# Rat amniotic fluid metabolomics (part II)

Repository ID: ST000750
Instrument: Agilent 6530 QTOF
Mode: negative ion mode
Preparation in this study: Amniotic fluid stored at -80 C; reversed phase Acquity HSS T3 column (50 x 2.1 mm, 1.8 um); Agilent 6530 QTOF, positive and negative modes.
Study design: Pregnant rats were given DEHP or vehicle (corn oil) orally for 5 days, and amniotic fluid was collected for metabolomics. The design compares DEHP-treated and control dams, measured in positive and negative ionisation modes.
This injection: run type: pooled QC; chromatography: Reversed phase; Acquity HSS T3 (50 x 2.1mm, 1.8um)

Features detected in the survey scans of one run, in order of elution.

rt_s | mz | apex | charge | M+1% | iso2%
110 | 412.990 | 4.3e3 | 1 | 24 | 24
110 | 345.073 | 4.2e3 | - | - | -
110 | 401.036 | 3.9e3 | - | - | -
110 | 405.046 | 3.7e3 | - | - | -
110 | 411.990 | 2.2e3 | - | - | -
110 | 395.018 | 2.1e3 | - | - | -
110 | 374.047 | 1.7e3 | - | - | -
110 | 463.020 | 1.7e3 | - | - | -
111 | 219.999 | 8.0e3 | - | - | -
111 | 411.056 | 5.7e3 | 1 | 25 | -
111 | 296.018 | 4.0e3 | - | - | -
111 | 526.109 | 3.2e3 | 1 | 41 | 28
111 | 536.065 | 3.1e3 | - | - | -
111 | 520.092 | 2.1e3 | - | - | -
111 | 258.023 | 2.1e3 | - | - | -
111 | 357.990 | 1.8e3 | - | - | -
111 | 403.031 | 1.7e3 | - | - | -
112 | 182.045 | 6.4e3 | - | - | -
112 | 290.001 | 5.1e3 | - | - | -
112 | 292.087 | 2.3e3 | - | - | -
112 | 430.130 | 1.6e3 | - | - | -
113 | 272.057 | 3.2e3 | - | - | -
115 | 177.029 | 1.8e3 | - | - | -
115 | 164.937 | 3.5e3 | - | - | -
116 | 248.968 | 1.8e3 | - | - | -
116 | 215.033 | 1.1e4 | - | - | -
117 | 204.981 | 9.3e3 | 1 | 10 | -
118 | 164.940 | 4.0e3 | - | - | -
118 | 157.010 | 3.3e3 | - | - | -
118 | 207.051 | 1.9e3 | - | - | -
119 | 146.982 | 2.7e3 | - | - | -
119 | 102.956 | 1.9e3 | - | - | -
121 | 463.230 | 4.9e3 | 1 | 27 | -
121 | 201.123 | 2.4e3 | - | - | -
122 | 269.088 | 2.7e3 | - | - | -
122 | 131.035 | 3.8e3 | - | - | -
123 | 180.055 | 1.6e3 | - | - | -
124 | 187.108 | 1.7e3 | - | - | -
124 | 145.051 | 1.5e3 | - | - | -
125 | 492.235 | 3.6e3 | 1 | 26 | 35
125 | 177.026 | 2.8e3 | - | - | -
125 | 841.833 | 1.9e3 | - | - | -
126 | 305.054 | 4.4e3 | 1 | 17 | 41
126 | 524.244 | 2.2e3 | 1 | 28 | -
126 | 359.108 | 1.6e3 | - | - | -
126 | 385.124 | 1.9e3 | - | - | -
126 | 315.080 | 1.5e3 | - | - | -
127 | 246.007 | 7.7e3 | - | - | -
127 | 164.035 | 1.7e3 | - | - | -
127 | 141.014 | 1.9e3 | - | - | -
128 | 172.999 | 3.6e3 | - | - | -
128 | 227.998 | 2.1e3 | - | - | -
128 | 227.053 | 2.1e3 | - | - | -
128 | 275.064 | 1.8e3 | - | - | -
129 | 244.999 | 1.9e3 | - | - | -
129 | 302.099 | 1.5e3 | - | - | -
130 | 207.074 | 4.0e3 | - | - | -
130 | 224.026 | 2.7e3 | - | - | -
130 | 295.051 | 2.8e3 | - | - | -
130 | 373.124 | 2.5e3 | 1 | 21 | -
130 | 257.077 | 2.2e3 | 1 | 17 | -
131 | 222.028 | 7.8e3 | - | - | -
131 | 181.036 | 6.5e3 | 1 | 11 | -
131 | 293.055 | 6.2e3 | - | - | -
131 | 303.083 | 2.4e3 | - | - | -
131 | 115.137 | 2.1e3 | - | - | -
132 | 183.027 | 6.6e3 | 1 | 9 | -
132 | 295.100 | 2.5e3 | - | - | -
133 | 117.053 | 1.6e3 | - | - | -
133 | 394.075 | 2.5e3 | - | - | -
133 | 348.071 | 2.4e3 | - | - | -
133 | 384.047 | 2.0e3 | 1 | 19 | 33
134 | 253.070 | 1.9e3 | - | - | -
134 | 197.066 | 2.9e3 | - | - | -
135 | 295.101 | 1.9e3 | - | - | -
135 | 365.134 | 1.6e3 | - | - | -
138 | 233.018 | 1.5e3 | - | - | -
139 | 242.943 | 3.0e3 | - | - | -
139 | 197.022 | 1.5e3 | - | - | -
140 | 207.050 | 1.7e3 | - | - | -
140 | 248.966 | 1.7e3 | - | - | -
140 | 164.934 | 3.2e3 | - | - | -
140 | 298.001 | 1.5e3 | - | - | -
143 | 165.041 | 6.9e3 | - | - | -
144 | 275.055 | 3.1e3 | - | - | -
144 | 185.043 | 2.5e3 | - | - | -
145 | 284.008 | 3.3e3 | - | - | -
146 | 362.017 | 3.2e3 | - | - | -
146 | 293.055 | 3.0e3 | - | - | -
146 | 295.044 | 1.8e3 | - | - | -
147 | 245.114 | 6.0e3 | 1 | 14 | -
147 | 290.017 | 2.1e3 | - | - | -
147 | 422.156 | 1.6e3 | - | - | -
148 | 425.215 | 3.9e3 | 1 | 23 | -
148 | 289.949 | 1.4e3 | - | - | -
148 | 413.103 | 5.3e3 | 1 | 22 | -
148 | 284.011 | 3.3e3 | - | - | -
148 | 481.090 | 2.7e3 | 1 | 27 | -
148 | 461.191 | 1.8e3 | - | - | -
148 | 538.193 | 1.7e3 | 1 | 43 | -
149 | 222.030 | 9.5e3 | 1 | 12 | 37
149 | 294.030 | 8.5e3 | - | - | -
149 | 564.193 | 6.6e3 | 1 | 33 | 10
149 | 419.119 | 5.0e3 | 1 | 22 | -
149 | 300.046 | 5.0e3 | - | - | -
149 | 712.219 | 4.5e3 | 1 | 49 | 12
149 | 445.119 | 2.3e3 | - | - | -
149 | 147.047 | 2.1e3 | - | - | -
149 | 260.059 | 5.6e3 | 1 | 24 | 17
149 | 344.134 | 4.6e3 | 1 | 20 | -
149 | 131.035 | 2.5e3 | - | - | -
149 | 419.045 | 1.8e3 | - | - | -
149 | 600.164 | 1.6e3 | 1 | 31 | -
149 | 403.074 | 1.5e3 | - | - | -
150 | 59.015 | 2.2e3 | - | - | -
150 | 304.115 | 1.6e3 | - | - | -
150 | 289.944 | 1.5e3 | 1 | 25 | 54
151 | 351.996 | 1.6e3 | - | - | -
151 | 204.981 | 2.4e3 | - | - | -
151 | 141.015 | 1.8e3 | - | - | -
151 | 129.020 | 1.6e3 | - | - | -
151 | 217.116 | 1.5e3 | - | - | -
153 | 164.935 | 2.6e3 | - | - | -
155 | 217.064 | 7.7e3 | 1 | 12 | -
155 | 285.053 | 1.6e3 | - | - | -
158 | 317.065 | 2.1e3 | - | - | -
158 | 219.076 | 2.5e3 | - | - | -
158 | 698.322 | 2.4e3 | 1 | 34 | -
161 | 157.011 | 2.2e3 | - | - | -
162 | 217.028 | 2.1e3 | - | - | -
163 | 464.215 | 4.7e3 | 1 | 25 | -
164 | 168.030 | 2.5e3 | - | - | -
164 | 217.030 | 2.3e3 | - | - | -
165 | 146.982 | 2.1e3 | - | - | -
167 | 227.997 | 3.2e3 | - | - | -
168 | 232.916 | 1.6e3 | - | - | -
171 | 197.023 | 1.8e3 | - | - | -
173 | 102.957 | 2.4e3 | - | - | -
174 | 295.958 | 3.0e3 | 1 | 18 | 45
174 | 331.934 | 1.7e3 | - | - | -
175 | 260.023 | 4.5e3 | 1 | 14 | -
176 | 166.924 | 1.6e3 | - | - | -
178 | 308.964 | 1.5e3 | - | - | -
179 | 368.971 | 5.8e3 | - | - | -
179 | 230.953 | 3.1e3 | - | - | -
179 | 185.043 | 3.0e3 | - | - | -
179 | 240.978 | 6.7e3 | 1 | 11 | -
179 | 302.949 | 2.2e3 | - | - | -
179 | 313.061 | 1.5e3 | - | - | -
180 | 117.056 | 1.0e4 | - | - | -
180 | 194.046 | 2.2e3 | - | - | -
183 | 225.084 | 2.0e3 | - | - | -
183 | 150.055 | 1.6e3 | - | - | -
185 | 310.931 | 1.6e3 | - | - | -
185 | 248.964 | 2.0e3 | - | - | -
186 | 180.973 | 2.6e3 | - | - | -
186 | 217.024 | 1.7e3 | - | - | -
188 | 164.931 | 3.8e3 | - | - | -
189 | 230.955 | 1.7e3 | - | - | -
191 | 304.914 | 1.5e3 | - | - | -
192 | 356.098 | 2.4e3 | 1 | 22 | -
193 | 242.944 | 4.3e3 | - | - | -
193 | 211.083 | 2.6e3 | - | - | -
195 | 471.294 | 2.3e3 | 1 | 26 | -
196 | 218.103 | 4.1e3 | 1 | 14 | -
197 | 279.989 | 1.1e4 | 1 | 15 | 7
197 | 347.977 | 2.1e3 | - | - | -
197 | 341.966 | 2.2e3 | - | - | -
198 | 269.960 | 4.0e3 | 1 | 13 | 47
198 | 446.994 | 3.5e3 | 1 | 20 | -
199 | 176.038 | 1.5e3 | - | - | -
201 | 218.996 | 6.0e3 | - | - | -
203 | 315.000 | 2.1e3 | - | - | -
203 | 124.040 | 2.1e3 | - | - | -
204 | 352.047 | 4.5e3 | - | - | -
204 | 253.030 | 2.7e3 | - | - | -
205 | 868.369 | 5.5e3 | 1 | 50 | 15
205 | 177.011 | 3.3e3 | - | - | -
207 | 247.013 | 4.3e3 | - | - | -
208 | 175.013 | 1.1e4 | 1 | 8 | -
208 | 186.046 | 1.7e3 | - | - | -
209 | 229.069 | 2.8e3 | - | - | -
209 | 236.994 | 1.8e3 | - | - | -
209 | 297.120 | 4.3e3 | 1 | 15 | -
209 | 71.051 | 3.7e3 | - | - | -
209 | 235.118 | 1.5e3 | - | - | -
210 | 343.127 | 5.0e3 | 1 | 25 | 39
211 | 253.117 | 2.0e3 | - | - | -
212 | 265.033 | 1.8e3 | - | - | -
212 | 265.131 | 2.0e3 | - | - | -
213 | 273.064 | 1.1e4 | - | - | -
213 | 145.051 | 5.2e3 | - | - | -
213 | 214.001 | 4.6e3 | - | - | -
213 | 438.073 | 2.8e3 | 1 | 32 | 52
213 | 483.092 | 1.8e3 | - | - | -
213 | 207.073 | 1.7e3 | - | - | -
213 | 341.052 | 1.7e3 | - | - | -
213 | 481.096 | 1.6e3 | 1 | 36 | -
214 | 299.070 | 6.3e3 | 1 | 27 | 52
214 | 335.037 | 2.8e3 | 1 | 18 | -
214 | 659.216 | 2.2e3 | 1 | 32 | -
214 | 841.305 | 1.6e3 | 1 | 48 | 63
214 | 719.189 | 1.5e3 | 1 | 44 | 48
214 | 411.163 | 9.3e3 | 1 | 23 | -
214 | 433.145 | 5.2e3 | 1 | 26 | 9
214 | 491.122 | 5.1e3 | 1 | 33 | 71
214 | 651.203 | 4.4e3 | 1 | 41 | 46
214 | 655.226 | 4.1e3 | 1 | 45 | 103
214 | 649.208 | 3.9e3 | 1 | 44 | -
214 | 489.107 | 3.2e3 | 1 | 28 | -
214 | 487.113 | 3.1e3 | - | - | -
214 | 221.093 | 2.3e3 | - | - | -
214 | 877.275 | 2.0e3 | 1 | 52 | 72
214 | 870.258 | 1.5e3 | 1 | 59 | 59
215 | 249.087 | 1.8e3 | - | - | -
215 | 497.141 | 3.9e3 | 1 | 31 | 78
215 | 243.050 | 2.0e3 | - | - | -
215 | 274.066 | 1.8e3 | - | - | -
215 | 307.069 | 1.6e3 | - | - | -
216 | 265.035 | 2.2e3 | - | - | -
216 | 333.040 | 6.2e3 | 1 | 20 | -
216 | 526.234 | 2.7e3 | 1 | 31 | 18
216 | 401.027 | 2.1e3 | - | - | -
216 | 323.021 | 2.0e3 | - | - | -
217 | 339.057 | 4.0e3 | - | - | -
217 | 329.028 | 1.6e3 | - | - | -
218 | 239.008 | 1.5e3 | - | - | -
219 | 217.029 | 1.9e3 | - | - | -
219 | 185.043 | 1.9e3 | - | - | -
220 | 207.051 | 1.6e3 | - | - | -
220 | 215.032 | 4.3e3 | - | - | -
220 | 197.024 | 1.5e3 | - | - | -
228 | 249.037 | 2.7e3 | 1 | 13 | -
230 | 422.114 | 2.2e3 | 1 | 23 | -
231 | 308.136 | 2.0e3 | 1 | 19 | -
231 | 473.193 | 3.8e3 | 1 | 30 | 29
231 | 433.198 | 2.8e3 | 1 | 22 | 35
231 | 332.096 | 1.9e3 | - | - | -
231 | 465.207 | 1.5e3 | - | - | -
231 | 286.092 | 1.5e3 | - | - | -
232 | 264.110 | 1.0e4 | 1 | 21 | -
235 | 261.008 | 1.6e3 | - | - | -
237 | 157.049 | 1.8e3 | - | - | -
238 | 166.924 | 1.6e3 | - | - | -
238 | 197.023 | 1.7e3 | - | - | -
239 | 370.078 | 2.6e3 | - | - | -
239 | 310.931 | 1.6e3 | - | - | -
242 | 716.323 | 1.9e3 | 1 | 40 | -
242 | 195.052 | 7.0e3 | 1 | 10 | -
242 | 212.002 | 6.7e3 | 1 | 14 | -
242 | 779.417 | 5.0e3 | 1 | 46 | 16
242 | 157.011 | 1.7e3 | - | - | -
243 | 190.054 | 1.5e3 | - | - | -
245 | 102.957 | 2.5e3 | - | - | -
245 | 186.056 | 2.8e3 | - | - | -
246 | 245.128 | 3.0e3 | - | - | -
246 | 215.032 | 4.1e3 | - | - | -
247 | 217.030 | 1.5e3 | - | - | -
248 | 248.963 | 1.8e3 | - | - | -
250 | 276.000 | 4.5e3 | 1 | 18 | -
251 | 625.306 | 3.6e3 | 1 | 36 | -
252 | 242.943 | 4.7e3 | - | - | -
252 | 503.262 | 1.9e3 | 1 | 34 | -
253 | 178.976 | 1.6e3 | - | - | -
255 | 331.060 | 3.8e3 | 1 | 15 | -
255 | 158.082 | 2.3e3 | - | - | -
255 | 367.037 | 4.1e3 | 1 | 14 | 38
256 | 461.123 | 4.6e3 | 1 | 18 | -
257 | 259.013 | 7.4e3 | - | - | -
257 | 241.069 | 2.3e3 | - | - | -
257 | 265.030 | 3.9e3 | - | - | -
257 | 189.011 | 3.8e3 | - | - | -
257 | 259.129 | 3.8e3 | - | - | -
257 | 411.058 | 1.6e3 | - | - | -
258 | 327.001 | 3.1e3 | 1 | 16 | -
258 | 433.145 | 1.5e3 | - | - | -
258 | 343.070 | 3.3e3 | - | - | -
258 | 291.084 | 2.5e3 | - | - | -
258 | 248.981 | 2.4e3 | - | - | -
259 | 187.014 | 1.1e4 | - | - | -
259 | 309.118 | 2.7e3 | - | - | -
259 | 349.089 | 2.6e3 | - | - | -
259 | 255.000 | 1.5e3 | - | - | -
262 | 145.042 | 1.9e3 | - | - | -
263 | 153.019 | 9.1e3 | 1 | 10 | -
263 | 331.103 | 2.7e3 | - | - | -
264 | 331.102 | 3.0e3 | - | - | -
264 | 381.104 | 4.3e3 | 1 | 19 | -
265 | 469.206 | 2.3e3 | 1 | 30 | -
265 | 237.017 | 2.0e3 | - | - | -
265 | 247.045 | 2.9e3 | - | - | -
265 | 204.005 | 1.6e3 | - | - | -
266 | 622.777 | 2.1e3 | 2 | 54 | -
269 | 248.966 | 1.7e3 | - | - | -
270 | 232.916 | 1.5e3 | - | - | -
270 | 310.931 | 1.5e3 | - | - | -
273 | 281.111 | 1.9e3 | - | - | -
274 | 259.130 | 1.0e4 | 1 | 16 | -
274 | 248.964 | 1.6e3 | - | - | -
275 | 232.915 | 1.6e3 | - | - | -
278 | 215.032 | 2.6e3 | - | - | -
278 | 740.275 | 3.4e3 | 1 | 39 | -
279 | 240.982 | 2.2e3 | - | - | -
281 | 343.070 | 4.8e3 | - | - | -
281 | 327.001 | 3.0e3 | - | - | -
281 | 309.118 | 1.9e3 | - | - | -
281 | 241.069 | 1.7e3 | - | - | -
281 | 259.013 | 8.3e3 | 1 | 11 | 6
281 | 265.030 | 4.2e3 | 1 | 12 | -
281 | 349.088 | 3.7e3 | 1 | 19 | -
281 | 433.145 | 2.4e3 | - | - | -
282 | 427.129 | 1.5e3 | - | - | -
282 | 225.048 | 1.5e3 | - | - | -
282 | 248.984 | 2.8e3 | - | - | -
282 | 411.059 | 2.1e3 | - | - | -
283 | 333.034 | 1.7e3 | - | - | -
283 | 214.031 | 1.5e3 | - | - | -
284 | 254.928 | 2.3e3 | - | - | -
285 | 317.064 | 7.2e3 | 1 | 18 | -
285 | 160.842 | 3.2e3 | - | - | -
285 | 162.839 | 3.3e3 | - | - | -
286 | 308.111 | 1.6e3 | - | - | -
286 | 353.028 | 4.7e3 | 1 | 16 | 11
286 | 366.060 | 3.1e3 | - | - | -
286 | 236.009 | 3.0e3 | - | - | -
287 | 330.096 | 7.8e3 | 1 | 19 | -
287 | 246.038 | 7.0e3 | 1 | 15 | -
287 | 524.769 | 6.8e3 | 2 | 66 | -
287 | 542.757 | 3.6e3 | 2 | 59 | -
287 | 214.027 | 1.7e3 | - | - | -
287 | 379.090 | 1.9e3 | - | - | -
288 | 308.008 | 1.7e3 | - | - | -
288 | 291.084 | 2.0e3 | - | - | -
289 | 233.007 | 6.2e3 | 1 | 11 | -
289 | 248.976 | 4.0e3 | - | - | -
290 | 254.991 | 3.0e3 | - | - | -
290 | 222.978 | 3.0e3 | - | - | -
291 | 316.962 | 1.9e3 | - | - | -
291 | 287.023 | 3.3e3 | 1 | 16 | -
293 | 161.044 | 1.9e3 | - | - | -
294 | 565.257 | 1.6e3 | 1 | 46 | -
296 | 293.115 | 1.6e3 | - | - | -
297 | 755.417 | 3.7e3 | 1 | 41 | 10
297 | 581.273 | 2.1e3 | 1 | 34 | -
297 | 233.011 | 1.6e3 | - | - | -
298 | 713.394 | 2.9e3 | 1 | 35 | -
298 | 209.067 | 4.9e3 | 1 | 13 | -
299 | 232.916 | 1.5e3 | - | - | -
301 | 293.113 | 3.3e3 | - | - | -
302 | 102.957 | 2.3e3 | - | - | -
302 | 304.915 | 1.5e3 | - | - | -
303 | 273.008 | 1.5e3 | - | - | -
303 | 187.007 | 5.1e3 | 1 | 10 | -
305 | 310.931 | 1.7e3 | - | - | -
305 | 390.059 | 1.1e4 | 1 | 23 | 12
307 | 231.012 | 1.5e3 | - | - | -
308 | 178.976 | 1.8e3 | - | - | -
310 | 215.033 | 2.9e3 | - | - | -
311 | 393.062 | 2.5e3 | - | - | -
311 | 399.078 | 1.9e3 | 1 | 31 | -
312 | 321.063 | 3.5e3 | 1 | 18 | 49
312 | 299.080 | 1.7e3 | - | - | -
312 | 331.091 | 9.0e3 | 1 | 19 | -
313 | 261.103 | 3.2e3 | - | - | -
314 | 554.292 | 3.3e3 | 1 | 21 | -
315 | 522.281 | 3.9e3 | 1 | 30 | 32
315 | 249.049 | 2.0e3 | - | - | -
315 | 317.100 | 1.6e3 | - | - | -
316 | 196.998 | 3.4e3 | - | - | -
317 | 194.995 | 9.9e3 | 1 | 10 | -
317 | 334.983 | 2.6e3 | 1 | 17 | -
317 | 256.965 | 1.9e3 | - | - | -
317 | 266.995 | 6.9e3 | 1 | 14 | -
317 | 273.012 | 3.6e3 | - | - | -
317 | 359.035 | 3.2e3 | - | - | -
319 | 347.034 | 9.6e3 | 1 | 18 | 11
319 | 409.004 | 1.6e3 | - | - | -
321 | 244.965 | 7.8e3 | 1 | 10 | 40
321 | 316.965 | 6.8e3 | 1 | 18 | 9
321 | 464.991 | 2.2e3 | 1 | 19 | -
321 | 189.126 | 1.6e3 | - | - | -
322 | 322.982 | 3.9e3 | - | - | -
322 | 384.951 | 3.1e3 | 1 | 15 | -
322 | 458.972 | 2.3e3 | 1 | 19 | -
328 | 144.012 | 2.2e3 | - | - | -
329 | 199.058 | 2.3e3 | - | - | -
329 | 131.071 | 1.0e4 | 1 | 9 | -
331 | 422.975 | 2.8e3 | - | - | -
333 | 248.966 | 1.5e3 | - | - | -
334 | 826.454 | 5.2e3 | 1 | 46 | 16
335 | 178.976 | 1.5e3 | - | - | -
337 | 151.040 | 2.6e3 | - | - | -
342 | 159.066 | 1.7e3 | - | - | -
342 | 894.445 | 6.1e3 | 1 | 51 | 16
352 | 558.729 | 4.3e3 | 2 | 63 | -
352 | 569.721 | 1.7e3 | 2 | 52 | -
353 | 599.315 | 1.9e3 | 1 | 49 | -
356 | 245.047 | 2.7e3 | 1 | 17 | -
357 | 241.119 | 4.2e3 | 1 | 16 | -
357 | 178.975 | 1.5e3 | - | - | -
